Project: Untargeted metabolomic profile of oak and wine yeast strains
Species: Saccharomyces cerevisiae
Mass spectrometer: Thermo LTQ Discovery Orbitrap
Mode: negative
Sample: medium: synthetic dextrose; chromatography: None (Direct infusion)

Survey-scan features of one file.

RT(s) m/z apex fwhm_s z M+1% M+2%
13 72.817 3.6e4 2 - - -
13 178.963 2.8e4 2 - - -
13 96.970 5.6e5 11 - - -
13 277.033 4.7e5 7 - - -
13 146.046 3.4e5 8 - - -
13 174.089 1.3e5 14 - - -
13 306.076 1.2e5 6 - - -
13 352.935 6.9e4 10 - - -
13 163.953 6.3e4 4 - - -
13 397.075 5.9e4 6 - - -
13 163.892 5.3e4 3 - - -
13 452.900 4.0e4 4 - - -
14 145.062 5.0e5 14 - - -
14 656.036 2.9e5 6 - - -
14 270.839 1.4e5 6 - - -
14 163.963 1.3e5 4 - - -
14 163.967 1.0e5 6 - - -
14 184.002 7.7e4 7 - - -
14 656.500 6.3e4 3 - - -
14 319.925 3.9e4 5 - - -
14 656.373 1.7e5 2 - - -
14 194.947 1.0e5 7 - - -
14 354.152 5.9e4 4 - - -
14 679.643 5.6e4 4 - - -
14 72.911 5.4e4 2 - - -
14 308.795 4.2e4 5 - - -
14 72.889 4.1e4 9 - - -
14 72.918 3.5e4 3 - - -
14 199.001 3.3e4 6 - - -
15 656.008 3.0e5 3 - - -
15 656.077 2.8e5 6 - - -
15 656.286 2.2e5 4 - - -
15 656.131 2.1e5 3 - - -
15 325.125 1.5e5 6 - - -
15 163.999 7.7e4 8 - - -
15 72.887 6.7e4 3 - - -
15 164.065 6.0e4 3 - - -
15 72.876 5.3e4 3 - - -
15 270.849 4.6e4 6 - - -
15 72.908 3.8e4 3 - - -
15 73.030 3.0e4 13 - - -
15 164.090 2.7e4 2 - - -
15 72.875 9.8e4 6 - - -
15 164.030 8.8e4 4 - - -
15 314.988 7.6e4 4 - - -
15 164.004 7.1e4 4 - - -
15 656.425 5.4e4 5 - - -
15 72.895 5.0e4 9 - - -
15 72.906 5.0e4 3 - - -
15 376.944 4.4e4 10 - - -
15 72.879 3.8e4 7 - - -
15 72.902 3.5e4 3 - - -
15 164.050 3.1e4 3 - - -
15 72.899 2.8e4 4 - - -
15 196.504 2.6e4 5 - - -
16 168.991 1.4e5 7 - - -
16 656.158 1.3e5 5 - - -
16 164.047 4.8e4 3 - - -
16 174.077 4.7e4 5 - - -
16 164.036 4.3e4 4 - - -
16 164.077 2.7e4 3 - - -
16 655.889 5.0e5 6 - - -
16 359.119 2.5e5 8 1 15 -
16 163.990 1.2e5 4 - - -
16 156.991 1.2e5 10 - - -
16 217.012 1.0e5 7 - - -
16 163.942 8.5e4 7 - - -
16 158.970 7.7e4 10 - - -
16 164.014 6.5e4 3 - - -
16 232.902 6.2e4 7 - - -
16 164.009 6.0e4 4 - - -
16 183.018 5.0e4 13 - - -
16 139.017 4.5e4 33 - - -
16 485.887 4.2e4 4 - - -
16 254.968 3.9e4 9 - - -
16 280.994 3.7e4 9 - - -
16 236.056 3.3e4 13 - - -
16 261.002 3.3e4 4 - - -
16 356.979 2.5e4 2 - - -
17 367.105 2.4e5 11 - - -
17 134.916 1.7e5 14 - - -
17 163.974 1.1e5 3 - - -
17 163.955 1.0e5 11 - - -
17 163.930 6.7e4 7 - - -
17 366.109 6.2e4 10 - - -
17 180.060 5.2e4 13 - - -
17 72.901 4.0e4 4 - - -
17 115.077 3.6e4 5 - - -
17 337.054 3.5e4 5 - - -
17 136.914 2.7e4 4 - - -
17 655.437 3.1e5 7 - - -
17 326.567 2.1e5 6 - - -
17 72.826 5.3e4 4 - - -
17 190.882 4.1e4 8 - - -
17 154.062 4.0e4 7 - - -
18 163.853 7.9e4 11 - - -
18 163.937 7.8e4 5 - - -
18 72.826 6.9e4 12 - - -
18 83.014 5.5e4 16 - - -
18 326.594 5.3e4 10 - - -
18 655.146 2.4e5 1 - - -
18 655.115 1.8e5 3 - - -
18 655.058 1.7e5 4 - - -
18 163.830 7.5e4 3 - - -
18 654.785 5.3e4 5 - - -
18 163.886 4.6e4 4 - - -
18 93.035 2.6e4 4 - - -
19 655.580 2.3e5 7 - - -
19 655.285 1.9e5 2 - - -
19 72.824 6.2e4 7 - - -
19 272.828 6.1e4 7 - - -
19 72.822 5.9e4 4 - - -
19 195.682 3.7e4 3 - - -
19 655.949 2.1e5 1 - - -
19 656.260 1.3e5 3 - - -
19 357.017 2.9e4 3 - - -
20 655.517 4.0e5 4 3 82 -
20 163.903 9.0e4 8 - - -
20 163.850 4.8e4 4 - - -
20 655.752 3.9e5 4 - - -
20 72.856 9.7e4 5 - - -
20 163.950 8.0e4 22 - - -
20 72.869 7.4e4 3 - - -
20 699.748 4.1e4 5 - - -
20 104.044 3.0e4 7 - - -
21 115.017 1.4e5 10 - - -
21 656.057 1.3e5 6 - - -
21 211.060 5.8e4 11 - - -
21 485.940 4.9e4 4 - - -
21 72.887 4.4e4 3 - - -
21 655.674 3.7e5 5 - - -
21 173.104 9.7e4 15 - - -
21 163.901 8.7e4 10 - - -
21 656.168 8.3e4 3 - - -
21 656.244 5.7e4 3 - - -
21 154.916 5.6e4 15 - - -
21 272.837 5.4e4 8 - - -
21 656.346 4.5e4 4 - - -
21 72.901 2.8e4 3 - - -
22 163.963 7.1e4 3 - - -
22 72.852 6.5e4 4 - - -
22 163.887 8.8e4 9 - - -
22 326.586 6.9e4 4 - - -
22 72.827 6.7e4 11 - - -
22 72.833 5.7e4 11 - - -
22 115.077 4.6e4 5 - - -
23 656.018 1.4e5 4 - - -
23 72.847 6.5e4 4 - - -
23 655.382 2.2e5 2 - - -
23 198.905 1.7e5 10 - - -
23 157.064 1.7e5 14 - - -
23 160.950 8.8e4 11 - - -
23 163.897 8.7e4 12 - - -
23 116.960 8.0e4 12 - - -
23 159.030 5.6e4 28 - - -
24 236.861 2.6e5 9 - - -
24 238.859 5.5e4 9 - - -
24 72.873 5.3e4 6 - - -
24 196.962 5.2e4 13 - - -
24 655.556 4.0e5 8 - - -
24 326.576 2.0e5 7 - - -
24 159.007 1.7e5 15 - - -
24 163.876 1.0e5 5 - - -
24 163.907 1.0e5 19 - - -
24 336.817 8.9e4 8 - - -
24 163.894 7.6e4 3 - - -
24 72.832 6.7e4 5 - - -
24 654.939 6.5e4 6 - - -
25 655.400 3.5e5 3 - - -
25 163.872 1.1e5 9 - - -
25 163.875 8.3e4 5 - - -
25 72.835 7.5e4 5 - - -
25 654.869 6.0e4 6 - - -
25 72.818 4.1e4 7 - - -
25 655.522 4.4e5 6 - - -
25 655.992 1.2e5 5 - - -
25 163.881 1.1e5 8 - - -
25 72.844 6.4e4 26 - - -
26 655.300 3.8e5 2 - - -
26 655.429 3.2e5 3 - - -
26 655.323 2.1e5 3 3 149 -
26 326.559 2.0e5 3 - - -
26 220.887 1.2e5 12 - - -
26 163.847 1.1e5 5 - - -
26 72.799 6.4e4 4 - - -
26 72.807 5.2e4 6 - - -
26 72.815 4.7e4 5 - - -
26 163.775 4.6e4 6 - - -
26 163.783 4.5e4 4 - - -
26 180.989 4.3e4 7 - - -
26 72.798 3.9e4 4 - - -
26 163.799 3.8e4 5 - - -
26 72.780 2.6e4 3 - - -
26 655.158 3.2e5 3 2 96 -
26 655.087 1.5e5 6 - - -
26 163.804 9.7e4 4 - - -
26 163.809 9.6e4 3 - - -
26 163.825 8.9e4 6 - - -
26 163.832 7.7e4 8 - - -
26 72.817 6.2e4 4 - - -
